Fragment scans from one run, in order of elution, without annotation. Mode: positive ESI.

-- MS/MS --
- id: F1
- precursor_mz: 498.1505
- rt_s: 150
m/z Height
115.0395 55
153.0553 212
154.0599 106
167.0712 55
170.0599 56
185.0810 1000
186.0849 84
197.0807 41
209.0788 98
227.0898 89
259.0668 46
268.0700 88
317.0885 72
445.1057 45
471.1131 48

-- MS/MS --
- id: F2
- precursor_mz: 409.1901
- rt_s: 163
m/z Height
197.0146 51
391.1925 384
392.1922 82
407.1840 163
409.1867 1000

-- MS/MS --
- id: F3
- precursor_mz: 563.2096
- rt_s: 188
m/z Height
163.0781 52
181.0482 86
203.0539 125
232.0701 46
249.0779 92
267.1552 104
321.1346 77
322.1356 53
323.1448 61
323.1883 59
337.0355 63
337.1051 1000
338.1078 167
353.1429 81
365.0907 197
365.1352 79
383.1266 52
561.1831 47
563.2092 890

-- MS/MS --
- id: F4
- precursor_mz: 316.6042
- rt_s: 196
m/z Height
98.9749 93
105.0332 377
110.9756 63
128.9859 87
146.9946 49
149.0593 1000
150.0629 85
151.0418 52
159.0808 78
167.0708 178
175.0761 46
177.0088 64
181.0511 95
187.0750 97
205.0865 54
209.0483 74
219.1020 53
229.0370 52
232.0270 67
249.1124 159

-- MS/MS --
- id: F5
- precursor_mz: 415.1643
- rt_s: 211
m/z Height
167.0706 59
173.0581 98
190.0628 43
205.0866 109
209.0484 69
217.0856 74
227.0596 321
245.0703 985
246.0725 114
263.0802 1000
264.0838 111
281.0909 92
415.1631 91

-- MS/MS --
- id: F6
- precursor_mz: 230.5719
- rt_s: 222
m/z Height
77.0378 71
95.0479 109
105.0334 885
106.0365 89
149.0592 458
150.0630 67
160.9918 143
163.0279 82
179.0016 414
181.0388 40
197.0127 753
198.0164 48
215.0225 1000
216.0259 88

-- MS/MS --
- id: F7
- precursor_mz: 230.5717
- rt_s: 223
m/z Height
77.0380 63
95.0483 104
105.0335 959
106.0380 91
119.0003 40
149.0593 478
150.0637 70
160.9902 168
163.0276 77
179.0020 438
181.0394 49
197.0121 736
198.0160 91
215.0226 1000
216.0259 90

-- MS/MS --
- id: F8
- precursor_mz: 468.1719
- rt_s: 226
m/z Height
105.0323 193
149.0575 72
158.9958 121
177.0076 149
177.0577 87
179.0019 74
186.0625 194
195.0673 186
206.0510 81
211.0770 60
215.0235 111
215.0569 109
222.0728 103
228.0716 72
229.0454 61
233.0788 164
237.0829 124
249.0768 143
258.0861 155
261.1114 286
263.1298 63
264.0913 58
267.0545 148
267.0872 424
268.0941 62
273.0955 255
279.1379 177
281.0699 55
282.1004 276
283.1030 65
285.0631 261
303.1072 68
353.1047 135
363.1276 1000
364.1323 98
371.1162 261

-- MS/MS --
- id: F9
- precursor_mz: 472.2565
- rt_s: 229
m/z Height
89.0570 24
105.0304 26
133.0851 106
149.0604 16
163.0294 17
177.1132 49
196.0844 18
197.0105 21
199.0730 16
211.0747 22
215.0221 21
223.0731 45
233.0779 182
234.0814 20
237.0935 42
240.1111 17
259.0888 29
261.1099 264
262.1171 42
263.1256 64
265.1054 18
265.1399 97
267.0535 19
267.1259 17
267.1535 23
279.1381 56
283.0272 36
285.0678 43
295.0514 16
297.1457 62
364.1294 22
469.2467 266
469.7483 118
470.2498 34
470.7472 22
472.2563 1000

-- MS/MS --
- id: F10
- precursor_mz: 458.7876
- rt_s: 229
m/z Height
89.0585 83
124.0829 49
133.0855 135
177.1118 49
197.0117 51
215.0225 40
233.0794 655
234.0842 75
247.0860 58
249.1468 297
251.1613 1000
252.1644 102

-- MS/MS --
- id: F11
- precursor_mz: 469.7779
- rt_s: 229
m/z Height
89.0599 138
105.0320 156
109.0645 68
133.0845 228
144.0766 199
149.0607 94
166.0883 122
177.1117 68
181.0413 94
196.0831 132
197.0118 85
207.0565 103
213.0626 71
215.0563 79
233.0771 521
247.0888 105
251.0808 80
258.0814 83
261.1096 1000
262.1126 212
263.1227 156
282.1039 145
283.1179 74
285.0648 234
363.1298 84
371.1165 70
447.2363 151
467.2627 89

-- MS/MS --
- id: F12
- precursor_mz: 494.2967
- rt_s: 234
m/z Height
89.0579 443
102.0671 450
133.0859 648
144.0780 121
166.0867 117
177.1139 250
178.9992 135
197.0141 499
215.0203 512
233.0777 693
249.0365 133
251.0753 144
267.0554 632
267.1579 200
277.1089 136
281.1366 149
283.1520 225
285.0628 1000
286.0730 121
303.0302 468
303.0823 112
305.0269 126
491.2629 275
491.7515 218
492.2566 155

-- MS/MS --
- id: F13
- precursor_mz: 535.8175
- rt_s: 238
m/z Height
89.0592 389
102.0686 205
131.0706 193
133.0851 1000
144.0768 583
166.0909 210
177.1112 475
221.1386 277
233.0776 207
240.1157 189
267.0511 205
267.1049 177
277.1084 233
285.0607 273
311.0762 193
323.1469 296
323.1837 305
325.1247 843
337.1057 245

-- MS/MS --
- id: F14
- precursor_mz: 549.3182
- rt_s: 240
m/z Height
89.0592 76
133.0854 135
144.0769 41
177.1122 44
233.0791 147
337.1055 1000
338.1074 151

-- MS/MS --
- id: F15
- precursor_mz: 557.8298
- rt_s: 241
m/z Height
80.0539 233
89.0592 523
102.0670 284
124.0805 351
133.0851 1000
144.0773 216
146.0962 225
177.1114 532
215.0253 223
221.1396 198
229.0748 403
230.0786 179
233.0742 242
247.0803 397
259.0840 174
261.1029 172
265.0969 321
275.1246 162
277.0986 294
335.1818 202
337.1047 366
349.1595 193
351.1873 155
372.1088 156
383.1699 202
385.1900 248
403.2030 197
555.3062 166

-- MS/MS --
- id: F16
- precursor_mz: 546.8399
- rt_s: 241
m/z Height
133.0851 75
177.1109 45
233.0773 172
337.1061 1000
338.1079 199
545.2809 59

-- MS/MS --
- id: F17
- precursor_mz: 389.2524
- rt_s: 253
m/z Height
125.0945 33
149.0584 37
167.0674 33
217.0776 40
247.0840 55
387.2325 75
387.2649 35
389.2516 1000

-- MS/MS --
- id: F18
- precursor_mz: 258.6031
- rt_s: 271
m/z Height
105.0328 1000
106.0363 101
133.0172 44
160.9907 154
163.0752 345
164.0781 53
179.0013 301
197.0122 522
198.0159 66
211.0277 51
215.0226 725
216.0259 78

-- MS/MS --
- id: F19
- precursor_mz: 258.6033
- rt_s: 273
m/z Height
105.0330 1000
106.0360 95
160.9914 129
163.0750 440
164.0791 43
179.0017 262
197.0123 524
215.0227 805
216.0283 89
229.0405 53
233.0357 45

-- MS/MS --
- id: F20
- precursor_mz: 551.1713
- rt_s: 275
m/z Height
160.9911 44
179.0013 145
197.0122 308
215.0225 541
237.0416 82
255.0555 110
261.1100 61
277.0750 96
295.0853 923
296.0894 114
313.0523 198
313.0959 802
314.0988 178
315.0499 57
331.0622 1000
332.0624 174
333.0595 309
399.1102 67
417.1257 51
515.1930 91
549.3012 40

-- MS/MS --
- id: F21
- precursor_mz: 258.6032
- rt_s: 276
m/z Height
105.0332 638
106.0365 80
160.9908 149
163.0754 198
179.0014 429
191.0589 49
197.0126 686
198.0152 50
215.0228 1000
216.0262 96
233.0331 56

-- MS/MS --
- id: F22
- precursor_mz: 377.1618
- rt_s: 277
m/z Height
105.0327 190
145.0688 85
160.9906 96
179.0017 224
191.0593 109
197.0120 369
197.0836 236
206.0884 128
209.0692 116
215.0223 599
216.0271 56
255.0530 49
258.1015 1000
259.1042 40
277.0750 74
295.0852 463
296.0915 70
313.0960 253

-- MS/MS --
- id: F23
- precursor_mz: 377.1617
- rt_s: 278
m/z Height
105.0327 250
106.0357 44
145.0712 50
160.9924 79
179.0012 203
191.0604 81
197.0123 423
197.0841 172
206.0867 102
209.0686 109
215.0228 543
233.0345 53
255.0539 51
258.1013 1000
259.1043 47
277.0745 92
295.0854 391
313.0957 275
314.1008 45

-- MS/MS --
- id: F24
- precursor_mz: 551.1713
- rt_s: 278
m/z Height
160.9911 42
163.0749 45
179.0008 153
197.0131 349
215.0230 519
237.0415 55
255.0553 78
261.1103 64
277.0743 97
295.0850 807
296.0903 137
313.0575 165
313.0961 955
314.0984 103
315.0997 47
331.0619 1000
332.0672 205
333.0592 326
399.1114 81
417.1208 64
515.1938 118

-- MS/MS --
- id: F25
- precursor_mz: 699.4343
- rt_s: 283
m/z Height
351.1842 52
353.2279 70
367.1921 44
369.1948 1000
370.1990 207
387.2061 785
388.2092 163
699.4285 115

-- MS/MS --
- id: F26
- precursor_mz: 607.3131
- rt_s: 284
m/z Height
229.0744 60
247.0841 74
261.1074 81
262.1111 55
287.1118 83
351.1856 95
353.2262 48
365.1374 104
366.1367 137
367.1703 40
369.1963 730
370.1966 130
387.2054 1000
388.2105 224
607.3182 91

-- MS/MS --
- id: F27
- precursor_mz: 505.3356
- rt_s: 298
m/z Height
197.0129 39
215.0248 35
227.1263 24
233.0764 226
234.0830 42
261.1037 47
267.1557 38
285.1075 48
293.1752 47
294.1750 34
503.2928 108
505.3334 1000

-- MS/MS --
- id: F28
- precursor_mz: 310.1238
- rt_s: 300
m/z Height
71.0120 98
100.0220 115
116.0159 315
118.0314 232
166.9562 1000
167.9595 43
168.9532 50
184.9633 52

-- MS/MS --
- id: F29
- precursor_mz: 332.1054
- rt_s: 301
m/z Height
105.0332 253
106.0348 44
140.0119 362
149.0594 1000
150.0630 77
177.0276 213
215.0217 48
294.2126 69
332.1051 74

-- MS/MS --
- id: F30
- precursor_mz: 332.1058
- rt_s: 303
m/z Height
95.0841 60
105.0324 358
106.0357 52
140.0136 141
149.0595 1000
150.0641 68
157.0922 49
177.0268 75
215.0167 50
247.0900 51

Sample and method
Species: Homo sapiens
Instrument: maXis
Study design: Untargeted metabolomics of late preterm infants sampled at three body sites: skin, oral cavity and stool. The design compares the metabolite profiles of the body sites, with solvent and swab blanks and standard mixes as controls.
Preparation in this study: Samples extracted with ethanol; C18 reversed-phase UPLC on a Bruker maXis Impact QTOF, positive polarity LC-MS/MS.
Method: C18 RP-UPLC maXis Impact positive mode
Material: skin swab
Clinical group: healthy late preterm infant
Tags: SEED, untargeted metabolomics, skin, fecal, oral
